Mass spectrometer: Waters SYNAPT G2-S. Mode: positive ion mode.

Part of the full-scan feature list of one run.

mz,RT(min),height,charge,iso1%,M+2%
269.2659,21.06,5.3e2,-,-,-
210.1540,21.06,5.3e2,-,-,-
773.5682,21.06,4.1e2,-,-,-
723.4678,21.06,3.4e2,-,-,-
836.2220,21.12,9.4e2,-,-,-
297.2176,21.12,6.4e2,-,-,-
570.5953,21.12,6.1e2,-,-,-
760.5691,21.12,6.0e2,-,-,-
605.3953,21.12,5.6e2,-,-,-
814.6309,21.12,5.4e2,-,-,-
652.4036,21.12,4.8e2,-,-,-
144.9277,21.12,4.7e2,-,-,-
607.3941,21.12,4.5e2,-,-,-
799.6128,21.12,4.2e2,-,-,-
481.6217,21.12,3.3e2,-,-,-
685.4404,21.18,6.0e2,-,-,-
813.6160,21.18,5.1e2,-,-,-
318.2798,21.18,5.0e2,-,-,-
804.6561,21.18,4.5e2,-,-,-
589.4080,21.18,3.7e2,-,-,-
751.5020,21.18,2.9e2,-,-,-
298.3464,21.26,7.9e2,-,-,-
600.4649,21.26,5.4e2,-,-,-
537.4861,21.26,5.2e2,-,-,-
635.4104,21.26,5.1e2,-,-,-
472.5758,21.26,4.6e2,-,-,-
403.3607,21.26,4.4e2,-,-,-
261.1288,21.32,1.2e3,-,-,-
837.6102,21.32,8.9e2,-,-,-
783.1491,21.32,6.1e2,-,-,-
473.3215,21.32,5.6e2,-,-,-
389.3969,21.32,5.0e2,-,-,-
836.7655,21.32,3.6e2,-,-,-
522.6015,21.40,7.7e2,-,-,-
366.1606,21.40,7.5e2,-,-,-
388.2528,21.40,6.0e2,-,-,-
432.2809,21.40,6.0e2,-,-,-
211.1820,21.40,5.9e2,-,-,-
188.1283,21.40,5.5e2,-,-,-
120.9827,21.40,4.6e2,-,-,-
509.3596,21.40,4.4e2,-,-,-
335.1665,21.40,4.3e2,-,-,-
787.6233,21.40,4.3e2,-,-,-
329.1939,21.40,4.3e2,-,-,-
520.1376,21.40,4.2e2,-,-,-
709.1256,21.40,4.0e2,3,123,-
252.2067,21.46,7.2e2,-,-,-
789.6218,21.46,6.1e2,-,-,-
517.3464,21.46,6.0e2,-,-,-
746.5566,21.46,5.6e2,-,-,-
428.3728,21.46,5.5e2,-,-,-
407.3360,21.46,5.3e2,-,-,-
213.2409,21.46,5.1e2,-,-,-
811.5953,21.46,4.7e2,-,-,-
837.2212,21.46,4.6e2,-,-,-
400.9826,21.46,4.0e2,-,-,-
287.1233,21.46,3.7e2,-,-,-
439.1966,21.54,1.1e3,-,-,-
803.6552,21.54,7.3e2,-,-,-
239.1486,21.54,5.9e2,-,-,-
520.3344,21.54,5.7e2,-,-,-
252.1674,21.54,5.0e2,-,-,-
810.7511,21.54,4.8e2,-,-,-
706.4904,21.54,4.5e2,-,-,-
223.0644,21.54,4.2e2,-,-,-
668.6173,21.60,1.2e3,-,-,-
696.6479,21.60,7.2e2,-,-,-
246.7843,21.60,7.2e2,-,-,-
709.4405,21.60,5.5e2,-,-,-
335.3418,21.60,5.4e2,-,-,-
309.1893,21.60,4.4e2,-,-,-
389.1926,21.60,4.3e2,-,-,-
301.0760,21.60,4.1e2,-,-,-
577.3356,21.60,3.6e2,-,-,-
628.4983,21.60,3.5e2,-,-,-
120.1022,21.66,1.1e3,-,-,-
689.1946,21.66,7.7e2,-,-,-
431.0876,21.66,7.1e2,-,-,-
816.6298,21.66,5.9e2,-,-,-
832.6922,21.66,5.6e2,-,-,-
719.5173,21.66,5.6e2,-,-,-
732.5399,21.66,5.4e2,-,-,-
731.5301,21.66,5.1e2,-,-,-
212.2013,21.66,4.1e2,-,-,-
708.1349,21.66,4.1e2,-,-,-
815.6459,21.74,1.4e3,-,-,-
349.1882,21.74,9.2e2,-,-,-
761.5646,21.74,4.7e2,-,-,-
723.4564,21.74,4.4e2,-,-,-
503.3022,21.74,4.4e2,-,-,-
753.4796,21.74,4.2e2,-,-,-
304.7401,21.74,4.2e2,-,-,-
429.2951,21.74,4.0e2,-,-,-
796.7345,21.74,3.7e2,-,-,-
817.6646,21.80,1.8e3,-,-,-
561.3726,21.80,8.1e2,-,-,-
814.6339,21.80,7.8e2,-,-,-
734.5255,21.80,7.7e2,-,-,-
693.4488,21.80,7.1e2,-,-,-
804.6427,21.80,6.1e2,-,-,-
669.6181,21.80,5.5e2,-,-,-
749.5218,21.80,4.6e2,-,-,-
731.1408,21.88,1.2e3,-,-,-
717.5153,21.88,7.1e2,-,-,-
238.1802,21.88,6.0e2,-,-,-
262.1792,21.88,6.0e2,-,-,-
839.6536,21.88,5.8e2,-,-,-
270.3151,21.88,5.4e2,-,-,-
805.4189,21.88,5.0e2,-,-,-
207.1854,21.88,4.8e2,-,-,-
556.4418,21.88,4.5e2,-,-,-
584.4728,21.88,4.1e2,-,-,-
811.5802,21.88,4.0e2,-,-,-
323.1284,21.88,4.0e2,-,-,-
767.4992,21.88,3.5e2,-,-,-
831.6767,21.94,1.5e3,-,-,-
829.6637,21.94,1.4e3,-,-,-
827.6555,21.94,7.5e2,-,-,-
717.3692,21.94,6.8e2,-,-,-
411.1804,21.94,6.1e2,-,-,-
277.1915,21.94,6.0e2,-,-,-
649.4199,21.94,5.1e2,-,-,-
611.3583,21.94,4.4e2,-,-,-
329.1948,21.94,3.4e2,-,-,-
717.3604,22.02,8.1e2,-,-,-
839.6384,22.02,7.9e2,-,-,-
459.2752,22.02,6.8e2,-,-,-
533.3390,22.02,6.1e2,-,-,-
371.2310,22.02,5.0e2,-,-,-
777.5745,22.02,4.4e2,-,-,-
824.7589,22.02,4.0e2,-,-,-
793.5357,22.02,3.7e2,-,-,-
341.3506,22.08,9.0e2,-,-,-
750.5515,22.08,6.6e2,-,-,-
193.1437,22.08,6.0e2,-,-,-
822.7482,22.08,5.6e2,-,-,-
101.0090,22.08,5.2e2,-,-,-
837.6169,22.08,5.2e2,-,-,-
365.2771,22.08,4.4e2,-,-,-
819.6703,22.08,4.1e2,-,-,-
845.7032,22.14,1.3e3,-,-,-
170.1368,22.14,9.9e2,-,-,-
567.3278,22.14,7.2e2,-,-,-
431.0821,22.14,5.8e2,-,-,-
632.1125,22.14,5.5e2,-,-,-
788.6242,22.14,5.4e2,-,-,-
383.2493,22.14,5.2e2,-,-,-
774.5943,22.14,5.0e2,-,-,-
844.6873,22.22,1.1e3,-,-,-
318.2787,22.22,7.4e2,-,-,-
705.4915,22.22,5.3e2,-,-,-
652.4081,22.22,4.9e2,-,-,-
371.3237,22.22,4.1e2,-,-,-
735.5203,22.22,4.1e2,-,-,-
751.2395,22.28,2.0e3,-,-,-
761.5931,22.28,7.9e2,-,-,-
782.1359,22.28,5.5e2,-,-,-
849.4461,22.28,5.3e2,-,-,-
403.3594,22.28,4.7e2,-,-,-
315.1766,22.28,4.3e2,-,-,-
325.1878,22.28,4.2e2,-,-,-
144.0323,22.28,3.8e2,-,-,-
701.4145,22.36,1.7e3,-,-,-
815.6593,22.36,9.5e2,-,-,-
349.3288,22.36,6.8e2,-,-,-
621.4001,22.36,6.0e2,-,-,-
246.7839,22.36,5.8e2,-,-,-
760.5929,22.36,5.5e2,-,-,-
353.2190,22.36,5.0e2,-,-,-
773.6028,22.36,4.8e2,-,-,-
299.1618,22.36,4.4e2,-,-,-
226.1432,22.36,3.5e2,-,-,-
607.3877,22.42,7.9e2,-,-,-
789.6154,22.42,5.6e2,-,-,-
815.6207,22.42,5.5e2,-,-,-
547.3580,22.42,5.1e2,-,-,-
247.1825,22.50,1.7e3,-,-,-
577.3684,22.50,9.0e2,-,-,-
603.5259,22.50,8.9e2,-,-,-
763.2233,22.50,7.3e2,-,-,-
328.2094,22.50,6.1e2,-,-,-
733.5353,22.50,5.8e2,-,-,-
776.5677,22.50,5.1e2,-,-,-
542.2626,22.50,4.7e2,-,-,-
520.1370,22.50,4.3e2,-,-,-
274.1707,22.50,4.3e2,-,-,-
244.7875,22.50,4.1e2,-,-,-
817.6583,22.56,2.1e3,-,-,-
429.0906,22.56,1.7e3,-,-,-
437.2051,22.56,7.7e2,-,-,-
341.3544,22.56,7.2e2,-,-,-
745.5566,22.56,6.2e2,-,-,-
750.5201,22.56,4.6e2,-,-,-
389.2491,22.56,4.5e2,-,-,-
837.2334,22.62,1.0e3,-,-,-
803.6579,22.62,8.8e2,-,-,-
608.3854,22.62,6.4e2,-,-,-
775.6161,22.62,6.0e2,-,-,-
213.8471,22.62,5.7e2,-,-,-
848.7674,22.62,4.9e2,-,-,-
